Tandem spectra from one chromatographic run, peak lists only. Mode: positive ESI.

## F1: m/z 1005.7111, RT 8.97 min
                Ion m/z  Relative intensity (%)
-----------------------------------------------
                135.005                       8
                136.061                      10
                158.957                       8
                200.953                       6
                216.914                       9
                220.221                       4
                226.946                      20
                227.960                       5
                228.208                       7
                249.182                       4
                270.978                       5
                301.221                       6
                313.284                       4
                326.913                       6
                336.928                       6
                343.171                       4
                346.955                       5
                355.217                       4
                362.895                       5
                362.939                       4
                395.135                       4
                396.893                       4
                430.906                       4
                480.780                       4
                498.908                       5
                530.821                       4
                530.872                       4
                598.844                       5
                601.752                       4
                725.580                       4
                753.583                       4
                808.532                       4
                810.573                       5
                946.641                       5
               1002.579                       5
               1005.715                     100

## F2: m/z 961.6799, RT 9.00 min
                Ion m/z  Relative intensity (%)
-----------------------------------------------
                135.008                       2
                158.970                       3
                200.933                       1
                218.914                       2
                226.919                       1
                226.955                       7
                227.202                       4
                228.207                       1
                241.056                       1
                255.233                       2
                269.991                       1
                270.961                       2
                270.990                       1
                284.989                       1
                286.968                       1
                294.946                       2
                311.901                       1
                352.896                       3
                362.926                       3
                404.904                       2
                410.731                       1
                420.864                       3
                463.904                       1
                481.801                       1
                488.874                       1
                492.968                       1
                532.682                       1
                570.522                       1
                621.794                       1
                641.233                       1
                658.831                       1
                755.405                       2
                778.583                       1
                887.705                       1
                901.563                       1
                961.684                     100

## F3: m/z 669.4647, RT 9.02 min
                Ion m/z  Relative intensity (%)
-----------------------------------------------
                135.004                      15
                158.960                       5
                184.887                       5
                200.951                      27
                201.091                       4
                206.895                       4
                216.927                      14
                219.023                       4
                226.953                      26
                227.973                       4
                256.908                       4
                270.977                      23
                294.952                      10
                311.262                       6
                311.294                      18
                312.249                       5
                312.294                       6
                313.008                       4
                326.897                       9
                328.902                      10
                336.925                       5
                362.916                       6
                363.935                       5
                396.882                       5
                602.583                       6
                660.712                       4
                661.758                       5
                666.530                       6
                666.643                      12
                667.379                       7
                667.592                       5
                667.648                       7
                669.466                     100

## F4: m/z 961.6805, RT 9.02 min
                Ion m/z  Relative intensity (%)
-----------------------------------------------
                135.008                       3
                146.981                       3
                158.963                      16
                164.993                       3
                199.170                       3
                200.958                       5
                216.922                       9
                226.921                       6
                226.946                      12
                229.983                       3
                248.881                       3
                270.973                       8
                284.910                       3
                329.225                       3
                344.867                       3
                352.879                       3
                352.902                       3
                354.893                       3
                368.880                       4
                388.739                       3
                420.897                       3
                422.234                       3
                423.247                       3
                454.784                       3
                462.901                       3
                469.325                       3
                488.864                       3
                494.823                       4
                512.301                       3
                559.541                       3
                694.469                       3
                695.528                       3
                726.553                       3
                754.582                       3
                825.757                       3
                961.684                     100

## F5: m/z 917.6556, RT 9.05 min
                Ion m/z  Relative intensity (%)
-----------------------------------------------
                135.000                       3
                146.977                       2
                158.962                       3
                159.986                       1
                174.951                       1
                190.949                       1
                200.957                       3
                216.922                       4
                226.950                       8
                227.169                       1
                227.205                       2
                241.065                       1
                255.233                       1
                314.956                       1
                325.209                       1
                338.036                       1
                352.913                       1
                353.900                       1
                354.889                       1
                355.900                       1
                380.951                       3
                382.848                       1
                400.983                       1
                404.892                       1
                410.856                       1
                420.894                       2
                421.232                       2
                422.229                       1
                450.846                       1
                469.236                       1
                469.320                       6
                579.509                       1
                694.463                       1
                782.576                       1
                874.981                       1
                917.652                     100

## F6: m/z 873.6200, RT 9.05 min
                Ion m/z  Relative intensity (%)
-----------------------------------------------
                135.003                       1
                158.967                       1
                175.035                       1
                200.945                       2
                216.899                       1
                216.924                       2
                217.914                       1
                218.928                       1
                226.952                       2
                228.203                       1
                236.985                       1
                255.222                       1
                260.942                       1
                270.976                       3
                310.935                       1
                336.354                       1
                336.925                       1
                362.925                       1
                421.235                       1
                422.876                       1
                424.247                       1
                437.203                       1
                437.232                       1
                498.895                       1
                526.254                       1
                532.888                       1
                546.823                       1
                808.451                       1
                808.511                       1
                815.558                       1
                845.505                       1
                871.646                       1
                873.626                     100

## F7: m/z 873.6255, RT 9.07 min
                Ion m/z  Relative intensity (%)
-----------------------------------------------
                135.006                       2
                158.948                       1
                200.909                       1
                200.947                       2
                206.890                       1
                216.921                       4
                226.949                       6
                227.182                       1
                243.959                       1
                255.234                       2
                260.954                       1
                262.947                       1
                270.931                       1
                270.983                       1
                294.937                       1
                336.889                       1
                342.857                       1
                362.925                       1
                394.893                       2
                396.886                       1
                404.912                       1
                421.229                       1
                432.167                       1
                451.301                       1
                462.851                       1
                532.861                       1
                540.864                       1
                620.506                       1
                668.538                       1
                675.464                       1
                756.536                       1
                775.320                       1
                808.516                       1
                815.549                       1
                873.624                     100

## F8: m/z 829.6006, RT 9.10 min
                Ion m/z  Relative intensity (%)
-----------------------------------------------
                158.962                       1
                184.080                       1
                200.952                       1
                216.921                       2
                218.921                       1
                226.949                       5
                255.229                       1
                265.271                       1
                270.967                       1
                285.005                       1
                349.208                       1
                352.897                       1
                354.886                       1
                362.930                       1
                420.885                       1
                421.230                       2
                584.485                       1
                585.481                       1
                826.761                       1
                829.601                     100

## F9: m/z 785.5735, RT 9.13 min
                Ion m/z  Relative intensity (%)
-----------------------------------------------
                134.999                       1
                158.965                       1
                184.074                       6
                185.076                       1
                190.920                       1
                200.954                       2
                216.924                       2
                218.917                       1
                226.948                       2
                255.224                       1
                270.971                       1
                310.844                       1
                310.887                       1
                310.918                       1
                330.261                       1
                350.218                       1
                376.874                       1
                378.824                       1
                378.906                       1
                419.246                       1
                420.274                       1
                420.880                       1
                446.890                       1
                452.998                       1
                486.203                       1
                486.272                       1
                487.250                       1
                488.268                       1
                493.373                       1
                577.529                       1
                723.401                       1
                724.471                       1
                749.007                       1
                750.469                       1
                783.181                       1
                785.574                     100

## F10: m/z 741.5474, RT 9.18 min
                Ion m/z  Relative intensity (%)
-----------------------------------------------
                135.004                       2
                147.980                       1
                158.967                       3
                164.010                       1
                179.174                       1
                186.074                       1
                200.955                       8
                216.925                       8
                218.924                       4
                226.943                       3
                228.208                       1
                243.877                       1
                244.989                       1
                266.841                       2
                270.982                       2
                336.908                       1
                336.933                       3
                351.759                       1
                375.254                       1
                421.237                       3
                438.289                       3
                459.246                       1
                519.262                       1
                546.487                       3
                741.551                     100

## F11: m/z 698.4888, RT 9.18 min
                Ion m/z  Relative intensity (%)
-----------------------------------------------
                135.001                      31
                140.899                      14
                158.967                      17
                173.155                      16
                175.035                      23
                200.953                      76
                203.084                      14
                216.921                      43
                218.917                      41
                226.954                     100
                227.957                      14
                229.136                      16
                240.150                      14
                242.880                      13
                294.941                      42
                321.147                      24
                336.905                      15
                336.935                      14
                354.900                      13
                359.841                      20
                362.926                      22
                365.133                      13
                396.890                      19
                397.283                      22
                404.887                      14
                419.246                      27
                421.208                      39
                422.219                      22
                422.893                      16
                423.263                      18
                502.356                      13
                560.418                      22
                563.452                      14
                629.324                      14
                696.735                      14

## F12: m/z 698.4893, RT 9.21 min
                Ion m/z  Relative intensity (%)
-----------------------------------------------
                135.002                       8
                158.958                       6
                188.113                       5
                200.953                       7
                218.927                       5
                226.951                      29
                243.942                       7
                268.929                       5
                299.031                       5
                299.183                       7
                302.980                       5
                325.199                      12
                354.892                       5
                356.895                       5
                362.929                      10
                419.153                       8
                419.254                      82
                420.253                      29
                421.227                      10
                422.254                       6
                493.359                       7
                561.515                       5
                698.499                     100

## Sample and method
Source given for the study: animalia
Acquired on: maXis
Preparation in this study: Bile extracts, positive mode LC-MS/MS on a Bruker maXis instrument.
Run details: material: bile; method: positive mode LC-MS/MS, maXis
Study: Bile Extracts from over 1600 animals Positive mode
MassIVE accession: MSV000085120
